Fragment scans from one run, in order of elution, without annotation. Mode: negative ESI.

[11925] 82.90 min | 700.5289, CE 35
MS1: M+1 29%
279.2623	23
280.2585	16
281.2648	100
418.4434	4
436.3519	24
437.3821	3
654.0861	4

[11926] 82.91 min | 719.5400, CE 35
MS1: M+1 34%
256.3235	7
281.3318	11
659.5739	100

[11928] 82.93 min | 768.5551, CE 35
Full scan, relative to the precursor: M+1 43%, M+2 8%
283.3119	43
305.2808	100
480.3589	13

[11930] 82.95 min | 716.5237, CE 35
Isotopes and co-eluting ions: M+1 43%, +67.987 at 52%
253.1992	32
254.2777	3
255.2434	42
281.3054	100
282.3012	18
283.3013	12
284.3223	3
452.3290	16
453.2344	3
480.2673	7

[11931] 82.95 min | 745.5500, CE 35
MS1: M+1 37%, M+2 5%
281.2943	11
282.3304	9
685.5989	100

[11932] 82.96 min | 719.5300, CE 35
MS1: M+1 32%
255.2846	5
256.2005	8
281.2324	6
284.2065	4
659.5821	100

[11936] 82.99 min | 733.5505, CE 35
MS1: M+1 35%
645.5120	4
672.6356	6
673.6318	100

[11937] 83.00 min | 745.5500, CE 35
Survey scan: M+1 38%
281.2869	9
282.2844	7
685.5939	100

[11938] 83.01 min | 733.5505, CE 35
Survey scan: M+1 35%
673.5951	100
674.6371	72

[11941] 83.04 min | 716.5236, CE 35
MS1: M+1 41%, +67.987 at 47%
253.2532	39
255.3147	49
281.2597	100
282.3058	17
452.3926	17
478.4164	4
480.4084	4

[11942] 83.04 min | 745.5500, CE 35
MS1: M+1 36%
281.2942	8
282.3429	11
685.6602	100

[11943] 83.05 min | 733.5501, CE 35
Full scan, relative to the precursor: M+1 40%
645.3980	4
672.9718	10
673.6351	100

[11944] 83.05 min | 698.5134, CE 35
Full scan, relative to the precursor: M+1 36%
279.2524	100
281.2619	6
417.3324	4
418.4642	5
436.3083	25

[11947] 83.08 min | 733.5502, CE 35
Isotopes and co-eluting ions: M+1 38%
645.5253	5
673.5777	100

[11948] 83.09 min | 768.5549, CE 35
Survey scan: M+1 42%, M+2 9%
283.2960	45
284.2726	6
305.2904	100
306.3544	20
480.3295	13
481.4254	3

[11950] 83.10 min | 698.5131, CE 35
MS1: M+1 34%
279.2496	100
281.3353	4
418.4383	5
436.3806	29

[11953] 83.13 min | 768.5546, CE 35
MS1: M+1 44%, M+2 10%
283.3462	37
305.3065	100
306.2610	25
480.3878	14
481.3538	5

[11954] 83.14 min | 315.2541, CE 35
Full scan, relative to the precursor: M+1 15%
155.1169	4
171.0879	6
279.2259	11
295.2122	9
297.2891	100

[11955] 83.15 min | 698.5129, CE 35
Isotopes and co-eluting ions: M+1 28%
279.3382	100
418.2194	4
436.4216	23

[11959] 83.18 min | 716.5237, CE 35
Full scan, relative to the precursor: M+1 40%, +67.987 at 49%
253.2863	35
255.2518	39
281.2697	100
283.3016	15
452.4030	14
478.4539	3
480.3714	7

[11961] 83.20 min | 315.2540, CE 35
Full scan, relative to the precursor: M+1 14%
155.0492	3
171.0562	8
279.2232	12
295.2545	8
297.2879	100

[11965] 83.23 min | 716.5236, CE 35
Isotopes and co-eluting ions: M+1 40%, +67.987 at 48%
253.3180	37
281.3131	100
452.3977	13
478.2458	5
480.3410	7

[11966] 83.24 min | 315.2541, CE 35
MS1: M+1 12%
171.1067	7
279.3222	10
295.2646	7
297.2724	100

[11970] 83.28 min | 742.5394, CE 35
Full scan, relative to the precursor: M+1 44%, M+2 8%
277.2428	9
279.3196	80
282.3280	5
460.4034	16
478.3586	100
480.4473	15

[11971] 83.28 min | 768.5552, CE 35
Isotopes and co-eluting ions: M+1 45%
283.3506	40
305.3062	100
480.4872	14

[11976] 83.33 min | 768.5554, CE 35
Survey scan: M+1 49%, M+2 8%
283.2867	38
305.2810	100
480.3444	11

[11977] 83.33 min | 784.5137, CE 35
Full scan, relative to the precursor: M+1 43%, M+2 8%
281.2791	6
415.1754	3
417.3562	15
419.3706	4
435.4610	3
454.2737	3
696.3401	6
697.4373	100

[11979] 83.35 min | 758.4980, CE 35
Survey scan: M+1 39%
255.2978	7
279.3066	6
391.3016	19
409.3483	4
415.3660	4
670.9401	10
671.5772	100
690.4964	3

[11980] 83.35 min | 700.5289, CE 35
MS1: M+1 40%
279.2735	24
280.2263	29
281.2783	100
418.4158	4
436.4354	25
437.4291	5

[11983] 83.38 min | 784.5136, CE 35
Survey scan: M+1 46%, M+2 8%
279.2632	3
417.3457	12
419.3005	4
435.3035	4
454.1686	3
697.3881	100

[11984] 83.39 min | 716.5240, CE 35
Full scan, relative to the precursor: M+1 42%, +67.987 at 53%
253.3090	40
255.2570	41
281.3148	100
282.2867	17
452.3051	16
478.2764	5
480.3207	7

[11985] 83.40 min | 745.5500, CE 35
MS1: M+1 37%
685.6177	100

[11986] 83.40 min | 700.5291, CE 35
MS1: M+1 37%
279.2562	23
280.3329	22
281.3155	100
418.4101	7
436.3269	32
437.4413	5

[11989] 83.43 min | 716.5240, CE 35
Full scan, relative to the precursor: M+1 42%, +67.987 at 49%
253.1972	31
255.2684	54
256.2115	6
281.2873	100
282.3371	15
452.3401	19
453.3340	4
480.4288	7

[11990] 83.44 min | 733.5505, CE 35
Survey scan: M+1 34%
673.5954	100

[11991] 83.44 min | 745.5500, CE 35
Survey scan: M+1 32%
281.2798	6
685.6553	100

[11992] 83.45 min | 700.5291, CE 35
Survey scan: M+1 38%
279.2776	16
280.2214	14
281.2822	100
418.3873	9
436.3707	19
437.3875	5

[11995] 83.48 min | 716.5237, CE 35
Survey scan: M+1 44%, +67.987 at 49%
253.2346	35
255.2602	34
256.2957	7
281.2768	100
282.2744	17
452.3468	12
478.4053	4
480.4186	6

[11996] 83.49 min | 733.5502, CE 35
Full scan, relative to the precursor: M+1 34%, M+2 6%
645.4638	4
673.5404	100

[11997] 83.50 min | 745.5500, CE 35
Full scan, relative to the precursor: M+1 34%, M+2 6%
281.3406	4
685.6762	100

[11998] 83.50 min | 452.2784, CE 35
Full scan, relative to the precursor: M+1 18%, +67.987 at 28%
255.2339	100

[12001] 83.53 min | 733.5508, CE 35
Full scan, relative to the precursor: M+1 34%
645.4692	4
672.9429	10
673.7335	100

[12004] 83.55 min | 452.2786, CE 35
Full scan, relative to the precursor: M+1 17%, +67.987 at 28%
255.2693	100

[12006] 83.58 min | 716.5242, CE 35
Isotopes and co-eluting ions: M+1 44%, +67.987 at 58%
253.2429	95
255.2961	100
279.3059	3
452.3031	37
460.5139	3
478.4316	8
480.4434	16

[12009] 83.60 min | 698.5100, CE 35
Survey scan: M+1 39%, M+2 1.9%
279.3358	100
417.4216	4
436.3626	36

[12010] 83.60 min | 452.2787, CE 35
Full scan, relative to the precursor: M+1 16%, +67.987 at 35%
255.3164	100

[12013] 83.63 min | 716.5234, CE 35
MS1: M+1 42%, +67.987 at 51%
253.2010	36
255.3051	43
281.2808	100
283.3157	17
452.3482	13
478.4651	4
480.3593	4

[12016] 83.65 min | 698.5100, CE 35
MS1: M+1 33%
279.3369	100
281.3000	4
417.1729	6
418.4022	5
436.3463	21

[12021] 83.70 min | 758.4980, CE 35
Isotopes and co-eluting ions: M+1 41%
255.3058	6
391.2510	9
409.3260	4
415.3267	6
671.4227	100

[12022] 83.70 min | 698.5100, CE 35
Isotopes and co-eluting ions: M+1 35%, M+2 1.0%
279.2665	100
436.3843	18

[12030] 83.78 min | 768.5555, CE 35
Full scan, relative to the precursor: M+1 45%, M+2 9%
283.3196	42
305.3445	100
480.4202	14
700.4617	4
707.7048	3

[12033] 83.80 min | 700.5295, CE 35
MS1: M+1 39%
255.2201	7
256.2860	4
279.2773	87
280.2954	62
418.2195	12
436.4639	100
437.4711	16
438.4294	7

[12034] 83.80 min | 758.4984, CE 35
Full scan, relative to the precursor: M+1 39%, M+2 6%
255.3003	4
391.3378	10
415.2663	4
417.3695	3
671.5510	100

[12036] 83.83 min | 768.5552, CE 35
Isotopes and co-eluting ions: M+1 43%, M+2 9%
283.2667	32
305.2914	100
480.4435	15

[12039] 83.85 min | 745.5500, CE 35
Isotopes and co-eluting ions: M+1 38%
282.3406	7
685.6508	100

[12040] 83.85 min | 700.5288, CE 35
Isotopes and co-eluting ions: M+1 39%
279.2077	27
280.2563	20
281.2893	100
418.2919	6
436.3983	28
437.3620	4

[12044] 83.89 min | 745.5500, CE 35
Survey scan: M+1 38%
281.3108	12
282.3387	9
685.6140	100

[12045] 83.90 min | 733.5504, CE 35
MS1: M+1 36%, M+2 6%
645.4911	4
672.6536	8
673.6050	100

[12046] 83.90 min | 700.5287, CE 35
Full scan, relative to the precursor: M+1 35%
279.2260	17
280.2827	18
281.3224	100
418.4240	6
436.4001	28
437.2969	6

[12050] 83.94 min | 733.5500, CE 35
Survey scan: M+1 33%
645.4953	5
673.5459	100

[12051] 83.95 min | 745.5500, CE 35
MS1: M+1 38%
281.3206	11
282.3406	13
283.2841	4
480.2861	3
685.5960	100

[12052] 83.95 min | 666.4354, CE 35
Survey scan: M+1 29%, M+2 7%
606.4619	100

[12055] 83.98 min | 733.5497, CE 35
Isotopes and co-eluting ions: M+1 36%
673.5543	100

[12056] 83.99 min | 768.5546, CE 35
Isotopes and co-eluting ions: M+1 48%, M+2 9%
283.3042	34
284.3458	6
305.2761	100
306.3277	20
480.4069	19
481.5154	7

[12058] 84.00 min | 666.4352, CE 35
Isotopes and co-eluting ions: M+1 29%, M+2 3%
606.4838	100

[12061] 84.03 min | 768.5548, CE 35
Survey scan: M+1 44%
283.3070	47
284.2940	10
305.3015	100
306.2869	31
480.3914	17
481.5376	5

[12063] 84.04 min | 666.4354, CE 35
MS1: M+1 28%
605.9122	6
606.5356	100

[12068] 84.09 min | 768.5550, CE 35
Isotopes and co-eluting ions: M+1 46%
283.3083	36
284.2527	8
305.2710	100
306.2997	31
307.2725	3
480.4012	16
481.4384	5

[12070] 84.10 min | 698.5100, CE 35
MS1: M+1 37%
253.1608	7
418.3906	19
434.2673	3
435.3724	8
436.4279	100
460.4021	4
574.6785	4
647.7089	3
648.6754	7
660.4282	6
680.1443	5

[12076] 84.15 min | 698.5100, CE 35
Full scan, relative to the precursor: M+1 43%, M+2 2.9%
195.9962	5
255.2851	7
307.2620	3
417.3499	6
418.3174	20
418.9570	4
433.4875	5
436.4418	100
470.3058	5
541.4286	3
652.4873	7
662.2321	4
680.0346	7

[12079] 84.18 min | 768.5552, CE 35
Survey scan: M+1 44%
283.2561	39
305.3452	100
480.2953	18

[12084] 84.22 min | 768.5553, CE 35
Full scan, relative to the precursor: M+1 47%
283.2245	41
305.2742	100
307.3702	4
480.4381	18
707.5631	4

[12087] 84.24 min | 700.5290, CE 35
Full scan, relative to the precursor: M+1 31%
279.2941	19
280.3263	14
281.2870	100
418.3107	4
436.4662	25
437.3674	4

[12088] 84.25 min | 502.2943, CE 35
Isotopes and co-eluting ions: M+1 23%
305.3284	100

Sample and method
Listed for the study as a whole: food metagenome, blank sample
Mass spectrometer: LTQ-FT (Thermo Fisher Scientific)
Sample: food: Cheeses (processed); organism: food metagenome
Data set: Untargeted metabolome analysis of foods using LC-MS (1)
